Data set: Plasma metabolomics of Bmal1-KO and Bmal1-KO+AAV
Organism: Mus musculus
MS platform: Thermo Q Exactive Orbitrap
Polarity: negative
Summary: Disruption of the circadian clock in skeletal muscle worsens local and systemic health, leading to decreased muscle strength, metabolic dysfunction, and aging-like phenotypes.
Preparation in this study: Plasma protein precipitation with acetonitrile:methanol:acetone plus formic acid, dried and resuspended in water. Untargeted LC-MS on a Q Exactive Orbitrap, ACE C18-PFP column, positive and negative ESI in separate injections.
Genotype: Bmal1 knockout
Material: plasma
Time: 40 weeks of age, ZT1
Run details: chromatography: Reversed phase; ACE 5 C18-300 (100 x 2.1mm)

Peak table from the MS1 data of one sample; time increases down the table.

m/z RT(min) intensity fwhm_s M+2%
403.051 9.52 3.2e5 2 -
258.981 9.52 2.8e5 4 -
493.021 9.52 1.3e5 2 -
79.956 9.52 6.8e5 2 -
330.980 9.52 2.7e5 3 -
280.979 9.52 2.2e5 2 -
619.148 9.52 1.0e5 2 -
865.464 9.52 9.6e4 3 -
313.036 9.52 2.2e5 4 -
285.999 9.52 2.0e5 4 -
87.008 9.53 2.8e5 1 -
441.008 9.53 1.5e5 3 11
197.081 9.53 1.1e5 3 -
485.105 9.53 2.9e5 3 -
201.316 9.53 1.1e5 1 -
299.005 9.54 2.0e5 3 -
514.283 9.54 2.9e5 1 -
126.881 9.54 6.4e5 1 -
172.868 9.54 6.3e5 1 -
164.836 9.54 5.6e5 1 -
136.910 9.54 4.7e5 1 -
128.878 9.54 3.8e5 1 -
231.931 9.54 2.5e5 1 -
102.948 9.54 2.2e5 1 -
182.896 9.54 2.1e5 1 -
346.952 9.54 1.9e5 1 -
138.907 9.54 1.7e5 1 -
195.050 9.54 1.4e5 1 -
215.067 9.54 1.3e5 1 -
187.942 9.54 1.2e5 1 -
132.868 9.54 1.1e5 2 -
128.959 9.54 1.0e5 20 -
303.990 9.54 9.5e4 1 -
188.933 9.54 9.4e4 2 -
428.077 9.55 2.1e5 2 -
160.076 9.55 7.8e5 3 -
956.483 9.55 2.2e5 3 18
340.040 9.55 1.8e5 3 -
409.139 9.55 1.3e5 2 -
814.438 9.55 1.2e5 3 -
